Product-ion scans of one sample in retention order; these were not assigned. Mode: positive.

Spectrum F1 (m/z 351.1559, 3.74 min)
strong (>30%): 351.1574 205.0956
medium (5-30%): 305.1237 291.0706 279.0673 210.9810 207.1105 206.1016 182.9605 164.0972 163.0850 160.0744 159.0881 95.0846

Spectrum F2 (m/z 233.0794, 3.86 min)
strong (>30%): 233.0775
medium (5-30%): 208.9790 202.9616 198.1302 191.0235 188.1111 168.9726 167.0260 138.0903 132.9040 110.1067 98.9808 84.9585
weak (<5%): 215.1262

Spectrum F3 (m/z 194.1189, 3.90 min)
strong (>30%): 194.1171
medium (5-30%): 183.0151 170.9475 162.0832 159.0866 152.9311 149.0074 144.0728 139.0589 135.1173 122.0682 109.9598 100.9925 83.0204

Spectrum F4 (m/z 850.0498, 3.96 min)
strong (>30%): 808.0039
medium (5-30%): 850.0560 808.9960 747.1296 711.4647 675.9760 663.1831 617.7791 359.9413 319.9400 297.9351 248.9177 209.1064 164.9603

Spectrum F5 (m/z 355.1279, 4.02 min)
strong (>30%): 355.1312 323.0985
medium (5-30%): 325.1038 320.1101 315.0595 308.0867 298.9814 293.0123 268.1734 248.8679 202.1100 174.9810 140.9949 123.0811

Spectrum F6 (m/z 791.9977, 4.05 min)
strong (>30%): 791.9869 788.9784 772.6414 743.3778 616.7587 577.2660 529.2481 527.7475 415.0394 350.1509 298.1226 263.1328 258.1245 175.9745

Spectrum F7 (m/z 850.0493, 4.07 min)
strong (>30%): 808.0021
medium (5-30%): 850.0501 847.6707 810.0155 790.1621 722.0941 699.2950 675.9903 473.1086 299.9230 245.9436 236.9306 227.9218 138.0632

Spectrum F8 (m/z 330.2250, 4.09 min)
strong (>30%): 301.1178 283.1071 255.1156 241.0984 226.0750
medium (5-30%): 330.2256 242.1069 229.0952 213.1020 212.0939 210.0901 185.1328 169.0757 127.1086

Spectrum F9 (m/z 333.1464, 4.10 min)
strong (>30%): 301.1194 283.1100 241.0974 226.0785
medium (5-30%): 302.1230 284.1110 255.1195 242.0954 240.0942 229.0971 213.1044 212.0930 211.0875 197.0721

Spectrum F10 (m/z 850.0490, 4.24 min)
strong (>30%): 808.0011
medium (5-30%): 808.9908 765.9136 730.1539 704.3802 699.2448 583.9775 540.2750 500.3841 449.1431 410.0163 287.9669 229.9221 168.9477

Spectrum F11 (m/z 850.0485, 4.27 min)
strong (>30%): 807.9970
medium (5-30%): 850.0370 818.7960 809.9984 809.0228 675.9727 517.0972 499.0829 472.9446 330.8301 299.9294 248.9170 245.9376 115.0174

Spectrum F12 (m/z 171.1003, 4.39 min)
strong (>30%): 171.0993
medium (5-30%): 153.0935 153.0511 151.9755 148.0085 142.0840 130.0346 118.9951 111.0754 109.9276 109.0970 106.9609 90.9029 84.9610

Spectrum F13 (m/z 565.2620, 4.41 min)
strong (>30%): 565.2585 389.2342 344.1781
medium (5-30%): 562.8887 529.0795 426.2714 390.2361 387.2186 359.2700 322.0203 299.1422 184.0746 127.0417 118.0873

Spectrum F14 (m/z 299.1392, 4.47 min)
strong (>30%): 299.1419
medium (5-30%): 271.1415 258.9198 239.1192 237.1099 235.1287 223.0938 211.1253 206.0580 199.1190 187.0338 155.0727 152.9852 132.0546

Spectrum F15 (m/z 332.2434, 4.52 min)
strong (>30%): 332.2467
medium (5-30%): 299.1464 287.2061 287.1359 267.1397 265.0715 249.0288 230.8760 228.1514 223.1486 217.1261 153.1291 109.1007 85.0302

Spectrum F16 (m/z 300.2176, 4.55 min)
strong (>30%): 300.2146
medium (5-30%): 268.1886 243.1084 241.1005 225.1036 224.0980 206.0358 194.0849 165.1645 165.0243 164.9878 149.0145 144.0838 85.0265

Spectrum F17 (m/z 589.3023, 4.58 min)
strong (>30%): 343.1631 184.0757
medium (5-30%): 574.3123 465.2281 392.1903 363.1854 356.2584 296.8143 283.1480 238.1442 224.1310 159.1000 122.0924 104.1130

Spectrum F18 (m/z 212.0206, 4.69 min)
strong (>30%): 212.0225 167.9944
medium (5-30%): 180.0355 171.1231 170.9407 147.0824 143.9939 130.9979 128.9848 114.0883 112.9909 111.0792 99.0039 97.0292

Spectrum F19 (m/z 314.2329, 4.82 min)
strong (>30%): 314.2347
medium (5-30%): 297.0679 255.1571 255.1116 221.1225 193.0836 192.1232 151.0828 145.1060 135.1181 133.0690 119.0853 107.0871 85.0298

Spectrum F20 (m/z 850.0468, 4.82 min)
strong (>30%): 808.0035
medium (5-30%): 850.0370 809.0328 800.3504 675.9869 655.9783 637.1251 563.9630 454.2926 281.1153 248.9126 240.1307 159.0930 120.0824

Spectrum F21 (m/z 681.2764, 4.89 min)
strong (>30%): 430.1584 429.1693 299.1365 84.0822
medium (5-30%): 579.6060 576.9839 385.1385 333.1741 300.1429 286.1168 275.1351 245.1391 177.0608 163.0761

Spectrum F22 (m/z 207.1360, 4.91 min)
strong (>30%): 191.1245 190.0582 189.0534 183.1146 180.9786 165.1138 159.0421 149.0092 147.0217 144.0134 128.0948 120.9828 118.0472 109.0684

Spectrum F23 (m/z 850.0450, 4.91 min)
strong (>30%): 808.0079
medium (5-30%): 809.0000 805.4189 772.4369 675.9781 674.6914 505.2115 451.9535 243.1414 227.9263 227.1059 213.1245 141.0687 84.0463

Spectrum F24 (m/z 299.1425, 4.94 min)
strong (>30%): 299.1399 271.1457 225.1031 221.1187 193.0572 179.0747
medium (5-30%): 249.1089 211.1531 205.0954 189.0948 183.1284 137.1241 131.0013 130.1252

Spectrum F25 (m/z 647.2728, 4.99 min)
strong (>30%): 647.2775 629.2634 514.1863 331.1231 325.1089 315.1346 313.1200 301.1135 299.1386 283.1103 281.1270 255.1093 211.0950 184.0722

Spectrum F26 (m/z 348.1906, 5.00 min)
strong (>30%): 120.0805
medium (5-30%): 329.1782 311.0897 303.9642 291.0431 263.9204 257.0344 232.1463 217.0249 190.9547 178.0763 165.1044 151.1013 118.0733

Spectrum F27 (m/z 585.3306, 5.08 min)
strong (>30%): 373.2765 355.2657 159.1184
medium (5-30%): 564.2106 488.3462 443.1427 408.2865 356.2692 300.8593 266.9654 221.1361 175.1556 153.0496 120.0752

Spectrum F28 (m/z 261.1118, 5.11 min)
strong (>30%): 261.1120
medium (5-30%): 259.1897 239.0459 230.1314 207.0828 197.1210 194.8705 190.9872 177.9583 171.0013 168.9787 155.9938 145.1002 115.0764

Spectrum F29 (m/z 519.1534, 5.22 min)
strong (>30%): 519.1542 475.1640 271.0869 253.0739 235.0636
medium (5-30%): 476.1642 431.1732 315.0718 297.0664 282.1511 277.1397 263.0844 223.1020 199.0637

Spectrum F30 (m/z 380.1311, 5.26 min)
strong (>30%): 271.0883 253.0739 223.0981 181.0860
medium (5-30%): 341.0324 315.0779 297.0639 269.0870 239.0731 235.0663 224.1014 199.0655 197.1191 182.0899

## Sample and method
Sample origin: Homo sapiens
MS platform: maXis 4G
Preparation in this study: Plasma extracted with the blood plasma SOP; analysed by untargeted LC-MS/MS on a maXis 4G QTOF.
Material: blood plasma
Clinical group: healthy
Dataset: Nobel twin study blood plasma
Keywords: blood, serum, twins, NAFLD, Cirrhosis
Accession: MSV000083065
